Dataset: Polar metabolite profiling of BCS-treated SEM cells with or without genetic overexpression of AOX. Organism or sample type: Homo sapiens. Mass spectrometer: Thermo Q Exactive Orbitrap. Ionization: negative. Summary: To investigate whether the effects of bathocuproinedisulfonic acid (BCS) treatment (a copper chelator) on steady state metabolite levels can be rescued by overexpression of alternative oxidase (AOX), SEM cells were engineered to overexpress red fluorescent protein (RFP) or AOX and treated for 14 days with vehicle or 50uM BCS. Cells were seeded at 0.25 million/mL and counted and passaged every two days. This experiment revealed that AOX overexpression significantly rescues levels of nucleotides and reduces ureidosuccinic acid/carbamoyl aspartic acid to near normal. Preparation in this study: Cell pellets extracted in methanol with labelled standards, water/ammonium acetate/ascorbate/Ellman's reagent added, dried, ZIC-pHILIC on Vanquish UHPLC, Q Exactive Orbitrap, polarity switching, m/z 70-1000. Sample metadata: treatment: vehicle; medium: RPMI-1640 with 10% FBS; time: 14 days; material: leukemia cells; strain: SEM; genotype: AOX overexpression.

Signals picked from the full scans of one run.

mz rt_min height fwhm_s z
228.984 11.01 9.6e4 3 -
239.129 11.01 5.4e4 6 -
309.992 11.01 5.4e4 8 -
647.007 11.01 5.4e4 6 -
735.982 11.03 8.0e5 12 1
135.024 11.03 4.1e5 8 -
134.988 11.03 2.4e5 9 -
332.062 11.03 2.3e5 17 1
757.968 11.03 1.0e5 29 -
795.055 11.03 8.3e4 12 -
93.019 11.03 8.3e4 52 -
125.002 11.03 7.1e4 6 -
152.989 11.06 5.6e5 12 -
282.020 11.06 2.6e5 9 2
78.959 11.06 2.4e5 18 -
392.903 11.06 1.7e5 12 1
751.963 11.06 1.7e5 17 -
158.925 11.06 1.2e5 14 -
249.170 11.06 1.1e5 21 -
573.964 11.06 8.6e4 15 1
244.961 11.06 8.2e4 7 -
587.029 11.06 6.4e4 12 -
221.082 11.06 5.8e4 16 -
142.051 11.06 5.6e4 31 -
313.079 11.06 5.5e4 5 -
352.041 11.06 5.4e4 17 -
264.474 11.08 2.8e5 14 -
546.502 11.08 5.2e4 8 -
134.047 11.08 3.2e5 15 -
545.967 11.08 3.2e5 15 1
516.973 11.08 2.2e5 11 2
90.971 11.08 1.8e5 18 -
543.935 11.08 1.1e5 9 -
135.038 11.08 8.5e4 9 -
549.938 11.08 7.3e4 19 1
561.947 11.08 7.1e4 11 -
155.108 11.08 5.4e4 9 -
378.036 11.10 9.6e4 19 -
563.936 11.10 5.3e4 12 -
363.038 11.11 6.8e5 19 1
379.032 11.11 4.3e5 23 1
587.979 11.11 2.9e5 12 1
362.041 11.11 2.0e5 18 -
189.052 11.11 6.6e4 11 -
225.150 11.11 6.3e4 19 -
185.987 11.11 5.7e4 9 -
402.995 11.14 3.7e5 12 -
380.064 11.14 1.9e5 12 -
289.115 11.14 1.2e5 9 -
346.056 11.14 8.6e4 14 -
379.068 11.14 7.4e4 9 -
428.026 11.14 5.4e4 9 -
625.939 11.15 8.1e4 13 -
143.108 11.16 9.3e5 44 -
213.007 11.16 1.7e5 12 -
158.127 11.16 1.3e5 77 -
122.033 11.16 6.2e4 70 -
224.028 11.16 5.5e4 6 -
425.037 11.19 4.2e5 26 -
197.977 11.19 2.3e5 17 -
175.035 11.19 1.4e5 6 -
319.044 11.19 1.2e5 9 -
88.040 11.19 5.9e4 38 -
261.966 11.21 8.5e4 18 -
123.999 11.21 8.3e5 44 -
241.012 11.21 3.3e5 8 1
254.991 11.21 9.1e4 8 -
580.025 11.21 8.7e4 10 -
362.051 11.21 5.2e4 11 -
152.989 11.24 5.7e5 8 1
88.988 11.24 3.0e5 5 -
132.030 11.24 2.5e5 11 -
372.003 11.24 2.0e5 11 -
353.009 11.24 1.6e5 12 1
127.040 11.24 8.6e4 20 -
536.068 11.24 5.4e4 9 -
408.031 11.26 7.1e4 21 -
102.020 11.26 5.4e4 20 -
391.032 11.29 1.0e6 23 1
99.009 11.29 5.4e5 12 -
87.009 11.29 4.1e5 18 -
112.988 11.29 4.1e5 11 -
390.036 11.29 2.5e5 23 -
112.999 11.29 7.4e4 76 -
178.992 11.29 6.0e4 41 -
94.030 11.29 5.4e4 9 -
106.996 11.31 5.8e5 84 -
407.027 11.31 4.6e5 40 -
198.986 11.31 2.1e5 94 -
406.031 11.31 1.4e5 30 -
197.999 11.31 1.3e5 34 -
197.913 11.31 1.2e5 37 -
424.041 11.31 1.1e5 15 -
239.003 11.31 8.9e4 28 -
198.063 11.31 8.8e4 9 -
150.002 11.31 8.7e4 75 -
134.989 11.31 7.9e4 9 -
154.003 11.31 6.2e4 14 -
126.020 11.31 5.3e4 12 -
88.988 11.34 3.9e5 6 -
429.088 11.34 5.7e4 10 -
426.041 11.34 5.5e4 24 -
197.977 11.36 2.8e5 18 -
138.986 11.36 6.8e4 43 -
228.205 11.36 6.0e4 6 -
285.073 11.38 3.7e5 9 -
533.087 11.38 6.3e4 7 -
303.083 11.39 1.1e6 10 1
206.030 11.39 8.6e4 12 -
146.046 11.39 6.9e4 25 -
404.028 11.39 6.4e4 15 -
167.005 11.39 6.4e4 26 -
109.041 11.39 5.4e4 35 -
275.088 11.39 5.4e4 8 -
135.971 11.39 5.1e4 31 -
408.059 11.41 8.3e4 29 -
121.029 11.42 7.6e5 9 -
112.988 11.42 5.2e5 5 -
184.986 11.42 1.6e5 14 -
154.975 11.42 1.1e5 11 -
197.974 11.42 1.1e5 8 -
135.035 11.42 1.0e5 17 -
388.966 11.42 1.0e5 25 -
166.015 11.42 7.5e4 74 -
92.025 11.42 6.5e4 8 -
286.076 11.42 5.9e4 9 -
223.134 11.42 5.7e4 20 -
295.031 11.42 5.2e4 9 -
118.998 11.44 1.1e6 11 1
99.009 11.44 6.3e5 117 -
335.006 11.44 2.0e5 14 -
198.060 11.44 1.2e5 9 -
245.030 11.44 9.9e4 10 -
365.036 11.44 7.2e4 14 -
257.030 11.44 6.9e4 11 -
192.023 11.44 6.2e4 26 -
170.009 11.44 5.7e4 8 -
235.046 11.44 5.3e4 12 -
129.019 11.47 1.1e6 12 -
143.108 11.47 8.4e5 14 -
149.009 11.47 2.6e5 12 -
108.004 11.47 2.3e5 32 -
402.011 11.47 1.4e5 13 -
205.160 11.47 1.2e5 164 -
425.072 11.47 1.0e5 9 -
134.047 11.47 8.5e4 31 -
215.092 11.47 5.7e4 48 -
335.043 11.49 1.9e5 14 1
123.999 11.49 9.6e5 14 -
135.036 11.49 6.9e4 6 -
154.996 11.49 5.8e4 8 -
125.024 11.49 5.3e4 34 -
578.960 11.51 7.6e4 13 -
426.069 11.52 2.7e5 23 1
197.912 11.52 1.3e5 17 -
219.968 11.57 1.2e5 20 -
385.062 11.57 1.2e5 20 -
168.981 11.57 1.1e5 11 -
86.025 11.57 7.1e4 48 -
113.035 11.57 5.3e4 18 -
643.119 11.59 1.2e5 11 1
123.999 11.59 9.8e5 6 -
129.019 11.59 9.8e5 32 -
87.009 11.59 3.9e5 9 -
197.977 11.59 3.0e5 26 -
367.052 11.59 2.6e5 26 -
172.958 11.59 1.5e5 29 -
277.056 11.59 7.4e4 26 -
279.035 11.59 7.4e4 9 -
108.004 11.62 2.4e5 15 -
744.086 11.62 2.2e5 12 1
131.071 11.62 9.0e4 78 -
175.016 11.62 8.3e4 12 -
152.035 11.62 7.6e4 72 -
126.020 11.62 6.9e4 26 -
267.035 11.65 3.1e5 12 -
371.538 11.65 1.4e5 9 -
312.008 11.67 3.2e5 15 -
390.981 11.67 1.0e6 10 1
123.999 11.67 1.0e6 12 -
112.988 11.67 3.8e5 15 -
393.048 11.67 2.1e5 14 1
409.099 11.67 1.6e5 12 1
205.035 11.67 9.2e4 12 -
153.990 11.67 7.0e4 29 -
468.959 11.69 1.3e5 9 1
392.052 11.69 5.4e4 12 -
87.009 11.70 4.3e5 8 -
389.985 11.70 2.3e5 11 -
431.030 11.70 6.4e4 23 -
426.056 11.70 6.0e4 6 -
185.986 11.70 5.4e4 28 -
427.053 11.72 2.4e5 8 -
100.988 11.72 1.6e5 15 -
441.050 11.72 1.4e5 9 1
617.956 11.72 7.3e4 13 -
235.027 11.72 5.5e4 6 -
121.029 11.75 7.3e5 25 -
307.011 11.75 3.2e5 10 1
281.015 11.75 1.4e5 18 -
277.018 11.75 1.1e5 9 -
306.015 11.75 9.7e4 8 -
266.023 11.75 5.4e4 9 -
259.007 11.77 5.3e4 8 -
143.108 11.77 8.7e5 9 -
321.008 11.77 2.1e5 12 1
306.926 11.77 8.5e4 6 -
345.058 11.77 7.6e4 9 -
432.985 11.77 6.4e4 11 -
210.972 11.80 8.6e5 12 -
220.939 11.80 8.4e5 9 -
200.965 11.80 3.8e5 11 -
110.970 11.80 2.7e5 12 -
148.955 11.80 2.2e5 9 -
298.917 11.80 2.1e5 8 1
209.976 11.80 1.9e5 12 -
289.949 11.80 1.3e5 11 -
132.995 11.80 1.0e5 8 -
312.943 11.80 9.5e4 8 1
614.151 11.80 8.2e4 14 1
204.979 11.80 6.4e4 6 -
111.045 11.80 6.1e4 69 -
287.953 11.83 3.0e5 12 -
588.076 11.83 1.9e5 10 1
290.947 11.83 1.7e5 9 1
116.983 11.83 1.6e5 20 -
128.968 11.83 1.1e5 9 -
166.975 11.83 1.0e5 11 -
269.942 11.83 8.6e4 10 -
198.954 11.83 7.9e4 34 -
202.941 11.83 7.8e4 11 -
365.931 11.83 7.0e4 10 -
144.945 11.83 6.7e4 12 -
305.069 11.83 6.3e4 11 2
201.040 11.83 5.7e4 14 -
215.056 11.83 5.6e4 18 -
89.010 11.83 5.4e4 11 -
270.939 11.85 2.9e5 12 -
366.927 11.85 2.6e5 12 -
611.147 11.85 2.2e5 14 1
348.917 11.85 9.0e4 10 -
265.020 11.85 6.1e5 17 -
197.977 11.85 2.8e5 15 -
273.006 11.85 1.9e5 9 -
175.017 11.85 1.0e5 14 -
175.032 11.85 9.7e4 23 -
153.990 11.85 6.5e4 9 -
154.003 11.85 6.2e4 18 -
225.537 11.85 5.7e4 3 -
154.994 11.85 5.6e4 22 -
123.999 11.88 1.1e6 6 -
143.108 11.88 9.7e5 11 -
112.988 11.88 3.7e5 44 -
74.991 11.88 2.4e5 188 -
617.155 11.88 2.3e5 9 1
93.001 11.88 1.1e5 75 -
88.040 11.88 6.4e4 14 -
380.544 11.88 5.3e4 9 -
96.960 11.90 4.4e5 6 -
204.999 11.90 1.8e5 15 -
452.082 11.90 1.3e5 9 -
278.998 11.90 8.2e4 19 -
208.937 11.93 5.3e4 11 -
89.024 11.95 8.6e5 12 -
106.996 11.95 7.1e5 22 -
409.043 11.95 6.4e5 11 1
138.970 11.95 2.0e5 6 -
113.061 11.95 8.7e4 77 -
124.994 11.95 5.8e4 35 -
116.080 11.95 5.7e4 23 -
78.959 11.95 5.4e4 9 -
103.004 11.95 5.3e4 20 -
391.032 11.98 3.3e5 15 1
408.046 11.98 1.5e5 12 -
261.073 11.98 1.1e5 10 -
98.956 11.98 8.5e4 11 -
398.967 11.98 7.6e4 12 -
113.035 11.98 6.5e4 29 -
390.036 12.00 8.4e4 12 -
247.057 12.00 7.3e4 9 -
194.928 12.00 5.3e5 8 -
151.994 12.00 2.6e5 58 -
216.909 12.00 2.6e5 8 -
197.912 12.00 1.5e5 25 -
602.904 12.00 1.2e5 14 1
153.990 12.00 7.8e4 9 -
288.987 12.00 6.5e4 9 -
196.923 12.00 5.2e4 6 -
463.004 12.03 3.1e5 6 1
381.048 12.03 2.3e5 12 1
272.992 12.03 2.2e5 7 1
186.004 12.03 2.2e5 15 -
198.061 12.03 1.4e5 17 -
118.942 12.03 1.3e5 15 -
111.020 12.03 1.1e5 20 -
492.932 12.03 9.1e4 8 -
174.937 12.03 8.9e4 11 -
602.912 12.03 8.6e4 12 -
252.915 12.03 8.3e4 5 -
167.038 12.03 7.9e4 20 -
380.052 12.03 7.1e4 9 -
397.967 12.03 5.8e4 15 -
493.945 12.05 5.4e4 12 2
143.108 12.06 8.5e5 6 -
402.995 12.06 2.9e5 18 1
142.014 12.06 1.2e5 14 -
163.113 12.06 8.3e4 74 -
172.142 12.06 5.6e4 52 -
293.051 12.08 1.1e5 11 -
520.908 12.08 7.9e4 14 -
504.930 12.08 9.9e5 15 1
216.015 12.08 8.9e5 14 1
124.016 12.08 6.3e5 12 1
365.036 12.08 5.9e5 12 1
251.962 12.08 4.5e5 14 2
125.024 12.08 3.2e5 12 -
123.009 12.08 2.9e5 14 -
442.017 12.08 1.9e5 13 -
363.038 12.08 1.3e5 14 -
78.959 12.08 6.6e4 9 -
392.904 12.10 6.1e4 17 -
87.009 12.11 3.6e5 12 -
198.059 12.11 1.4e5 6 -
118.041 12.11 1.2e5 170 -
526.912 12.11 9.8e4 11 -
96.009 12.11 7.2e4 40 -
252.960 12.11 7.1e4 10 -
199.008 12.11 5.2e4 9 -
372.971 12.13 4.8e5 12 -
375.038 12.13 9.9e4 12 -
173.009 12.13 7.2e5 14 1
351.057 12.13 2.0e5 11 1
290.967 12.13 1.7e5 11 -
415.955 12.13 1.3e5 14 -
112.012 12.13 8.3e4 12 -
201.077 12.13 5.2e4 14 -
191.028 12.16 1.1e5 6 -
450.948 12.16 6.7e4 13 -
373.972 12.16 5.9e4 12 -
294.993 12.18 2.9e5 15 1
163.025 12.18 2.1e5 14 -
371.975 12.18 1.1e5 11 -
293.997 12.18 9.2e4 14 -
338.989 12.21 3.8e5 20 -
212.989 12.21 1.5e5 12 -
135.045 12.21 7.5e4 41 -
145.087 12.21 6.8e4 69 -
115.076 12.23 7.5e5 88 -
207.015 12.23 2.6e5 17 -
703.928 12.23 7.2e4 8 -
229.976 12.23 6.7e4 8 -
141.056 12.23 6.6e4 11 -
137.940 12.23 5.6e4 71 -
153.990 12.26 3.1e5 6 -
154.994 12.26 2.8e5 17 -
215.978 12.26 1.5e5 6 -
317.935 12.26 7.6e4 5 -
604.071 12.29 1.9e5 11 -
464.991 12.29 1.3e5 4 -
440.945 12.29 1.1e5 20 -
259.961 12.29 8.2e4 9 -
220.972 12.29 6.7e4 6 -
339.993 12.29 6.5e4 8 -
237.871 12.29 6.1e4 5 -
277.180 12.29 5.2e4 5 -
198.062 12.31 1.1e6 15 -
197.908 12.31 5.2e5 5 -
200.993 12.31 3.1e5 15 -
251.470 12.31 2.6e5 17 -
197.967 12.31 2.5e5 9 -
333.046 12.31 1.3e5 18 -
235.942 12.31 1.1e5 8 -
227.129 12.31 8.2e4 5 -
317.946 12.31 8.2e4 5 -
414.971 12.31 6.3e4 5 -
197.913 12.34 1.2e6 15 -
197.972 12.34 5.8e5 18 -
107.991 12.34 4.0e5 17 -
154.985 12.34 3.4e5 9 -
98.490 12.34 2.1e5 14 -
396.001 12.34 1.6e5 7 -
277.056 12.34 1.1e5 14 -
294.179 12.34 8.5e4 5 -
429.032 12.34 8.4e4 5 -
236.173 12.34 8.1e4 5 -
317.936 12.34 7.8e4 5 -
344.978 12.34 7.0e4 5 -
481.977 12.36 9.8e5 17 -
503.946 12.36 1.4e5 16 -
136.994 12.36 1.0e6 15 -
135.986 12.36 7.1e5 14 -
168.984 12.36 5.5e5 14 -
247.009 12.36 5.0e5 5 -
124.994 12.36 4.6e5 17 -
139.994 12.36 3.4e5 14 -
167.989 12.36 2.9e5 15 -
96.969 12.36 2.7e5 6 -
125.007 12.36 2.6e5 11 -
460.900 12.36 2.5e5 8 -
109.007 12.36 2.3e5 15 -
